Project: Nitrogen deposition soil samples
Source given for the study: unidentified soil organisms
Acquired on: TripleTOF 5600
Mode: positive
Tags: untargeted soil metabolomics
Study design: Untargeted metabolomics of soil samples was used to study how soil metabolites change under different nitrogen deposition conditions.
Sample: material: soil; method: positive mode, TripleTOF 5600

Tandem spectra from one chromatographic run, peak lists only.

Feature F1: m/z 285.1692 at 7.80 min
67.0574/5; 75.0276/8; 95.0853/5; 104.9838/15; 118.9980/35
121.0134/100; 137.0082/16; 203.0874/7; 285.1707/9

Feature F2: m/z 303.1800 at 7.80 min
104.9821/11; 118.9999/20; 121.0144/100; 137.0076/5; 203.0899/41
285.1679/36

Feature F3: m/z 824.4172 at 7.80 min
147.0457/18; 175.0455/17; 289.0894/16; 303.0981/24; 321.1143/100
339.1268/39; 423.1786/45; 525.2385/50; 585.2625/21; 705.3302/36

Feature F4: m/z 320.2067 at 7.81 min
75.0261/6; 104.9837/7; 118.9991/21; 121.0146/100; 137.0082/11
203.0906/48; 274.2019/6; 285.1714/95

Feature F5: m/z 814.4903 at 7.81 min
135.0449/7; 327.1962/8; 345.2152/11; 381.2206/14; 707.4305/11
725.4252/19; 725.4496/8; 743.4291/40; 761.4505/62; 814.4889/100

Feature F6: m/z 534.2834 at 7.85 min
105.0695/13; 119.0854/100; 133.0633/10; 173.0797/15; 173.0932/6
249.1211/16; 293.1044/10; 493.3428/13; 517.2448/31; 517.2642/52

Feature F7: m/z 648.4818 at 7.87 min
177.0549/68; 189.1622/36; 191.1749/23; 195.0637/26; 203.1748/33
324.2919/24; 325.2870/44; 409.3565/37; 411.3239/58; 437.3458/100

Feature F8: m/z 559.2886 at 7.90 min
95.0858/5; 155.0062/9; 173.0190/8; 277.2010/5; 280.1520/16
299.2593/100; 346.2630/7; 523.2712/7; 541.2976/7

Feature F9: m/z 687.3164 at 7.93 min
199.0709/93; 289.0836/52; 297.1113/57; 321.1165/41; 322.1239/100
337.1047/97; 451.1478/32; 483.1670/33; 585.2564/37; 669.2990/39

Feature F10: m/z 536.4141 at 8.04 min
109.1032/6; 281.0496/21; 326.9532/6; 335.2931/9; 353.3047/32
409.3212/12; 409.3394/20; 427.3417/22; 483.3724/16; 501.3761/100

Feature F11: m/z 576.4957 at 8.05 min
95.0885/27; 109.1006/25; 119.0853/39; 149.1357/19; 159.1189/25
243.2133/44; 261.2245/100; 263.2495/45; 278.2462/53; 532.4283/51

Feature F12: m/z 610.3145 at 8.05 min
80.0517/52; 119.0876/62; 133.0642/11; 147.0702/9; 263.1301/23
266.9988/25; 281.0497/19; 355.0694/53; 397.1998/8; 531.2703/100

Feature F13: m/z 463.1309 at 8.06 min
73.0500/7; 149.0447/14; 207.0352/55; 223.0645/35; 265.0256/11
267.0013/19; 281.0520/100; 297.0834/6; 341.0187/9; 355.0694/14

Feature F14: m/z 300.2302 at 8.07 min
67.0555/100; 89.0622/63; 95.0845/12; 124.1225/14; 133.0829/14
148.1243/59; 247.2510/19

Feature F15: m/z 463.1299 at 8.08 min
73.0473/6; 149.0457/14; 207.0333/47; 223.0640/40; 248.9830/7
265.0199/11; 266.9971/17; 281.0490/100; 297.0796/9; 355.0713/23

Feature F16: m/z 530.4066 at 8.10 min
95.0899/6; 119.0860/17; 121.1048/8; 205.1145/8; 228.2328/43
237.2186/9; 264.1599/22; 276.2319/71; 277.2361/100; 530.3998/81

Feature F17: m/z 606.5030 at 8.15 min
237.2232/21; 254.2497/100; 307.1675/16; 335.1619/14; 348.2894/49
353.1344/39; 353.1744/48; 443.2857/10; 589.4127/33; 606.5005/43

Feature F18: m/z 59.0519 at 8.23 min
42.0134/16; 43.0206/100; 44.0343/4; 53.0056/7; 59.0517/5

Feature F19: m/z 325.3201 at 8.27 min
46.0682/100; 55.0574/12; 67.0560/10; 79.0567/11; 81.0696/13
93.0724/6; 95.0856/12; 97.0678/8; 307.2507/15; 307.2794/44

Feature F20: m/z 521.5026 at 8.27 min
104.1077/6; 161.1308/6; 165.1707/7; 184.0737/41; 242.2471/100
245.2284/15; 263.2337/14; 280.2605/11; 504.3315/7; 504.3688/12

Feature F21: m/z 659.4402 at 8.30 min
196.0496/9; 268.1258/7; 280.2635/8; 328.1382/8; 330.1437/8
332.1669/24; 334.1873/100; 380.1916/64; 380.2858/39; 624.4135/8

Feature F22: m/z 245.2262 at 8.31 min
67.0551/52; 79.0551/75; 81.0704/51; 91.0537/100; 93.0693/71
105.0690/83; 119.0848/52; 133.1002/48; 161.1329/54; 245.2241/84

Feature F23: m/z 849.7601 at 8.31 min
291.2488/21; 291.7539/7; 430.8752/51; 431.3802/22; 439.8853/13
440.3829/6; 570.4518/5; 570.5011/100; 571.0015/61

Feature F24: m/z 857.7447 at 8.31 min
291.2506/17; 299.2376/100; 430.8701/27; 438.8626/83; 439.3706/20
570.4990/8; 577.4121/14; 578.3764/10; 578.4896/29; 578.9943/15

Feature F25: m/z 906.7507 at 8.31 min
299.2341/7; 299.2512/14; 348.1961/5; 348.2375/75; 438.8619/14
609.4283/5; 627.3760/8; 627.4551/11; 627.4995/100; 906.7451/16

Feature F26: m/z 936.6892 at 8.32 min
267.1233/31; 323.1838/37; 415.1742/18; 433.1853/25; 471.2384/34
489.2462/34; 527.2981/59; 545.3135/100; 601.3676/32; 657.4406/19

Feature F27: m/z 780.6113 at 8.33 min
245.2271/52; 263.2393/61; 280.2677/100; 405.3121/24; 423.3249/44
441.3365/89; 465.3329/53; 483.3557/75; 501.3515/60; 501.3803/18

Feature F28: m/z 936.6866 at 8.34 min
267.1239/36; 323.1856/47; 415.1675/21; 433.1832/36; 471.2348/21
489.2455/62; 527.2983/86; 545.3074/100; 601.3793/42; 679.4229/27

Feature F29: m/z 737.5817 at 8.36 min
165.0530/7; 196.0940/9; 218.1510/11; 263.2404/8; 264.1593/70
280.2690/8; 390.2586/6; 458.2524/10; 458.3221/100; 458.3452/28

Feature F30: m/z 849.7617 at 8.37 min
291.2480/26; 291.7487/22; 430.8744/47; 431.3754/11; 439.8766/13
535.3804/13; 570.5042/100; 570.9998/24; 571.0215/13

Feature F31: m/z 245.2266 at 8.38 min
79.0548/71; 81.0709/53; 91.0553/100; 93.0708/49; 95.0865/49
105.0699/59; 107.0860/45; 119.0865/47; 133.1016/53; 245.2228/90

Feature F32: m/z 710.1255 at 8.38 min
291.2478/81; 291.7529/46; 299.2286/26; 430.8788/38; 431.3637/47
439.8788/12; 570.4983/100; 571.0144/32; 693.4800/15; 693.5247/15

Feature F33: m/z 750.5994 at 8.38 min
187.1463/28; 291.2504/35; 379.3275/42; 393.3190/84; 411.3264/71
453.3412/100; 453.3634/51; 471.3345/78; 471.3611/31; 750.5918/40

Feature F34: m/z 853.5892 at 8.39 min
280.2625/40; 313.2766/100; 314.2743/17; 331.2874/79; 539.2702/19
539.2986/13; 555.3419/13; 556.3013/29; 557.3058/26; 574.3249/25

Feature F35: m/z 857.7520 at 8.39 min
299.2369/95; 299.7384/24; 438.8647/100; 439.3628/36; 578.4904/67
578.9857/31; 579.0125/8

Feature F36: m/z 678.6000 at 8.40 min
119.0834/7; 280.2635/8; 327.3094/7; 335.3324/9; 345.3125/17
363.3253/72; 381.3373/100; 399.1850/6; 399.3385/59; 570.4818/6

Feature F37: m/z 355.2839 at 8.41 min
67.0538/55; 81.0733/96; 91.0539/38; 95.0865/100; 95.0976/17
107.0837/19; 109.1001/42; 111.0850/28; 147.1142/38; 337.2794/49

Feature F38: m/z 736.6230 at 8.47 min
191.1773/16; 245.2299/14; 263.2367/60; 280.2628/100; 411.3593/27
421.3524/14; 439.3541/30; 457.3011/13; 457.3688/13; 719.5108/20

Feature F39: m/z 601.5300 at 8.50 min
121.1014/5; 165.1248/7; 235.1695/9; 263.2329/8; 280.2617/12
287.2348/6; 302.2401/6; 305.2501/100; 322.2743/89; 584.4637/7

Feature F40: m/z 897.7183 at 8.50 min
302.2324/21; 338.2047/67; 338.2207/16; 339.1575/6; 339.2100/71
617.4573/39; 618.4114/29; 618.4726/76; 826.6400/6; 897.7213/100

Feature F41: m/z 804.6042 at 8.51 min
133.0859/28; 177.1133/28; 409.3316/27; 427.3361/58; 724.5811/32
724.6168/100; 769.5571/29; 787.5496/45; 787.5856/45; 804.6064/49

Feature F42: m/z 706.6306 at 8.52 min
109.0973/16; 135.1159/15; 173.1280/11; 391.3326/25; 391.3547/25
409.3143/42; 409.3422/76; 409.3753/17; 427.3288/100; 427.3644/26

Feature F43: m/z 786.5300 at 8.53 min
302.2354/28; 302.2494/39; 337.2435/26; 489.3665/28; 507.2737/100
507.3398/43; 733.5219/26; 740.4968/26; 751.5618/87; 786.5300/76

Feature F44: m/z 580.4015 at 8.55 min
263.2416/7; 268.2670/16; 301.1391/100; 301.2075/14; 302.2458/51
354.2555/4; 465.3021/7; 527.4259/16; 562.4564/5; 580.4097/7

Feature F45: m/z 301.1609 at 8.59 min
107.0533/4; 301.1603/100

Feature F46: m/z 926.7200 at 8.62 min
203.1795/5; 409.3446/31; 437.3499/13; 455.3487/100; 472.3669/16
472.3957/8; 909.6770/27; 909.7314/7

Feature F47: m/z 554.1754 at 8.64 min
73.0497/13; 207.0324/29; 223.0653/38; 265.0200/6; 266.9987/43
281.0522/54; 297.0863/11; 355.0716/100; 355.1023/6; 371.1007/72

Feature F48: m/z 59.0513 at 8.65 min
41.0391/9; 42.0126/9; 43.0214/100; 53.0056/8

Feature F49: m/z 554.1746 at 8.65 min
73.0485/12; 207.0338/25; 223.0638/43; 266.9998/46; 281.0529/44
297.0828/7; 341.0197/6; 355.0705/100; 371.1019/82; 519.1416/5

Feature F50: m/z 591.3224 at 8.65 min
97.0295/14; 139.0392/26; 207.0337/2; 261.0118/3; 267.0097/2
281.0592/3; 321.0314/6; 335.2483/2; 573.4359/3; 591.3228/100

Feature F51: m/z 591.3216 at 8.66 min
97.0300/18; 139.0395/24; 261.0111/3; 321.0349/3; 531.3021/1
531.3116/2; 550.3347/1; 573.4451/3; 574.3085/2; 591.3223/100

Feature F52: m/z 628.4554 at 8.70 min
107.0493/5; 133.0635/12; 147.0817/8; 163.0739/10; 181.0878/10
207.1014/5; 256.2631/100; 313.1554/7; 373.1866/13

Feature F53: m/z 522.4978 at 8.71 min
256.2591/22; 267.2456/48; 267.7530/11; 276.2519/12; 394.8758/100
395.3717/39; 403.8795/44; 404.3838/14; 475.3983/9; 522.5004/35

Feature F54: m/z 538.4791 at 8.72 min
247.2387/4; 256.2642/81; 257.2670/100; 265.2520/7; 266.2559/7
282.2802/34; 283.2827/33

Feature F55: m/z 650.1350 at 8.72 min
102.0920/7; 256.2622/43; 257.2713/51; 267.2456/22; 394.8770/100
395.1763/57; 395.3858/15; 403.8880/11; 522.5007/65; 523.0015/41

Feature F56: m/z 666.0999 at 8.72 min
256.2648/32; 394.8689/16; 403.8665/33; 410.8470/100; 410.8615/16
411.3249/49; 411.3747/21; 523.0030/19; 538.4691/14; 648.6479/57

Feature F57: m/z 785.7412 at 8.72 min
256.2601/11; 275.2353/45; 275.7416/7; 284.7423/4; 402.8626/100
403.3652/41; 530.3735/15; 530.4868/89; 530.9880/31; 625.5754/6

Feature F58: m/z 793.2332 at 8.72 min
256.2626/26; 275.2350/35; 402.8559/36; 403.3677/32; 410.3546/46
410.8481/100; 419.8626/24; 530.4872/25; 537.9845/29; 538.4796/59

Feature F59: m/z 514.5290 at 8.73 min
88.0780/5; 256.2635/71; 257.2677/77; 258.2703/100; 259.2729/33

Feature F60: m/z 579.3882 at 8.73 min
145.0315/18; 149.0637/6; 177.0556/100; 278.2449/13; 324.2424/10
561.3722/25; 561.4001/7; 579.3904/6

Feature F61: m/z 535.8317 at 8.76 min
95.0866/10; 104.1131/8; 163.1529/13; 184.0761/14; 245.2206/12
256.2657/100; 257.2701/8; 280.2604/55; 281.0444/38; 282.2774/67

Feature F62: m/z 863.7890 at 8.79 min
301.2513/86; 301.7489/13; 304.2584/71; 441.8872/100; 442.3895/26
582.4927/7; 582.5211/62; 582.5439/5; 583.0234/40

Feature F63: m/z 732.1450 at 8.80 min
184.0269/12; 282.2817/23; 304.2550/12; 338.1964/9; 339.2054/66
340.2046/25; 450.8747/55; 451.3885/11; 697.4231/100; 714.5105/18

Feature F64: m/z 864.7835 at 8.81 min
301.2539/100; 301.7553/86; 302.2542/18; 441.8892/70; 442.3893/74
442.8836/62; 443.3916/18; 582.5245/17; 583.0281/21; 583.5314/48

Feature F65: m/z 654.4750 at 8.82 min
133.0635/47; 147.0813/27; 163.0748/34; 207.0972/20; 239.1038/16
265.2556/18; 282.2749/100; 310.3043/16; 338.1918/13; 373.1856/34

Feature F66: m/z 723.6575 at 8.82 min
282.2804/56; 283.2893/19; 301.2568/84; 301.7540/50; 302.2553/21
424.3619/51; 442.3831/100; 583.0296/19; 583.5271/17; 663.4620/27

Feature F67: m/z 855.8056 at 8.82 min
293.2636/15; 395.3898/5; 433.8990/63; 434.3977/22; 442.9005/10
442.9137/5; 443.4033/6; 556.4370/5; 574.5328/100; 575.0340/71

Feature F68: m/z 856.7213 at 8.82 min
293.7627/17; 377.3769/14; 395.3895/62; 413.3958/23; 433.9000/24
434.3971/39; 434.8987/40; 574.5316/31; 575.0350/73; 575.5341/100

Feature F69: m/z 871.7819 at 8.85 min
309.2417/86; 309.7385/14; 449.3672/12; 449.8716/100; 450.3757/25
486.3756/11; 572.4261/27; 590.4448/56; 590.5090/66; 591.0197/13

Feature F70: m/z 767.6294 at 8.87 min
165.0552/5; 218.1550/6; 264.1593/51; 418.2982/10; 486.3574/100

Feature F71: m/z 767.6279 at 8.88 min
165.0537/4; 218.1552/6; 264.1597/52; 418.2958/12; 486.3571/100

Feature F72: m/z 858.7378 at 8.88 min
97.1012/5; 111.1185/4; 125.1331/5; 264.1595/10; 361.3826/15
379.3925/69; 397.4037/21; 415.4152/100; 577.4630/25

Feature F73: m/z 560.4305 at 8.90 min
89.0626/7; 95.0884/6; 149.0211/100; 223.0914/7; 251.1821/49
264.2684/13; 279.0792/8; 279.1613/50; 282.2714/27; 542.4714/42

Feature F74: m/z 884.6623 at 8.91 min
191.1788/17; 203.1816/8; 205.1981/12; 247.1706/13; 282.2762/9
379.3889/12; 393.3481/8; 439.3546/100; 866.5828/13; 884.6669/15

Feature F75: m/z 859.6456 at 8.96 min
181.1586/40; 223.2081/15; 251.2013/100; 269.2116/72; 287.2228/22
537.4122/28; 555.4257/24; 805.6227/15; 841.6364/18; 859.6494/53

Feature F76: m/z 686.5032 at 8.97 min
282.2773/16; 381.3834/17; 385.3232/13; 386.3410/41; 387.3436/37
402.3549/12; 403.3642/16; 633.4959/22; 645.6440/14; 668.6170/100

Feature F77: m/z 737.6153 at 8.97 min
215.1794/15; 282.2814/42; 283.2921/17; 419.3845/91; 437.3166/100
437.3929/28; 438.3405/41; 438.3668/21; 456.3757/49; 548.4758/46

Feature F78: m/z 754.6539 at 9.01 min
282.2778/21; 363.3296/6; 381.3372/9; 437.3647/35; 455.3718/100
456.3887/4

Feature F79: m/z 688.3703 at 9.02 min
105.0702/50; 129.0541/14; 285.1677/32; 403.2186/19; 411.2031/13
413.2149/19; 431.2315/48; 511.2520/16; 551.2797/37; 671.3368/100

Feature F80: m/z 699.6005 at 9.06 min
382.3090/17; 384.3252/25; 399.3395/21; 401.3531/19; 663.5837/100
681.5786/17; 681.6114/11; 699.6027/33

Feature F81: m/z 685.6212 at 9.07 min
105.0728/9; 338.2782/7; 355.3006/6; 384.3228/45; 386.3383/72
401.3523/34; 403.3712/30; 532.4231/10; 667.5582/7; 667.6107/100

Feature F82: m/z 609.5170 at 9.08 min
121.1009/53; 139.1115/44; 177.0531/57; 277.2136/56; 279.2265/81
280.2648/100; 283.2830/66; 355.0742/84; 591.5298/50; 592.4755/59

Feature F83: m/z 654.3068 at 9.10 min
109.1071/13; 133.0674/19; 145.0718/16; 159.1188/14; 163.0773/36
282.2777/27; 619.4674/31; 636.5275/12; 637.5026/23; 654.3038/100

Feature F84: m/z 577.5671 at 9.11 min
95.0853/6; 247.2385/6; 261.2576/6; 265.2535/13; 279.2681/17
282.2795/100; 296.2959/29; 397.3435/35; 397.3656/7; 559.4254/14

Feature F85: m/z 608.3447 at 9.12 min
145.0299/9; 146.0351/4; 177.0561/26; 178.0653/9; 277.2164/4
295.2264/8; 327.0820/5; 590.4142/22; 591.4503/16; 608.3436/100

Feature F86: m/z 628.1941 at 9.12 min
73.0480/11; 207.0307/11; 223.0643/27; 266.9992/36; 281.0529/29
341.0184/16; 355.0705/100; 371.1006/71; 429.0890/20; 445.1242/17

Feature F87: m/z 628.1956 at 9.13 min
207.0315/12; 223.0642/24; 267.0004/37; 279.2314/13; 281.0512/32
341.0193/22; 355.0704/100; 371.1012/65; 429.0876/12; 445.1184/13

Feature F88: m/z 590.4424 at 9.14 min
177.0540/23; 178.0566/8; 332.2271/14; 334.2430/17; 409.3455/20
410.3509/100; 428.3559/9; 554.4158/12; 572.4374/41; 573.2812/22

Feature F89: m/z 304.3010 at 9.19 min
43.0580/4; 58.0656/9; 65.0437/5; 91.0557/100; 212.2343/46
212.2437/18; 304.3030/92

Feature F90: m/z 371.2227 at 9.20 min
73.0499/6; 195.0665/21; 267.0009/12; 271.0950/8; 273.1121/6
285.1140/6; 313.1392/5; 327.1560/6; 355.0708/16; 371.2224/100

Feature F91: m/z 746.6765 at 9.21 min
355.2994/4; 384.3259/33; 401.3503/31; 665.5948/100; 683.6088/26
701.6185/56; 746.6734/6

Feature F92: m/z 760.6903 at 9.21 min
384.3282/40; 401.3532/34; 665.5992/100; 683.6125/20; 701.6188/50
760.6802/12

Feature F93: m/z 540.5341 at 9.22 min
88.0766/2; 256.2616/25; 274.2790/4; 284.2946/6; 311.2937/38
540.5302/100

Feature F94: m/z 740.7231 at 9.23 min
364.3587/8; 381.3835/31; 441.3913/5; 645.6251/100; 663.6327/30
681.6482/69

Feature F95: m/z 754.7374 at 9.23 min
74.0996/7; 364.3537/14; 381.3835/43; 441.3967/11; 645.6262/100
663.6399/32; 681.6524/55; 736.5860/9; 740.5560/12; 740.5952/9

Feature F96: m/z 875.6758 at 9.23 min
195.0370/17; 381.3806/19; 645.6328/83; 645.6625/12; 663.6190/11
663.6511/22; 681.6431/100; 875.6805/31

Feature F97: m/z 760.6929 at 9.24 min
355.2996/4; 384.3272/25; 401.3527/31; 665.5962/100; 683.6107/24
701.6175/48; 760.6906/12

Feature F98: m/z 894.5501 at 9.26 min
163.0763/8; 383.3881/5; 401.3273/6; 423.3436/6; 639.3734/11
639.3937/17; 809.5062/10; 827.4856/15; 876.5692/7; 894.5594/100

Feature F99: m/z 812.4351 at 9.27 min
405.1352/14; 437.1739/23; 549.2719/22; 645.6201/10; 713.3380/26
713.3833/13; 745.3710/49; 763.3776/78; 794.5301/10; 812.4343/100

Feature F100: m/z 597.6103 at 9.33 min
275.2690/4; 284.2969/51; 285.2999/100; 286.3011/60; 287.3060/15
288.3091/5; 295.2948/5; 311.3150/13; 312.3182/10; 313.3194/13
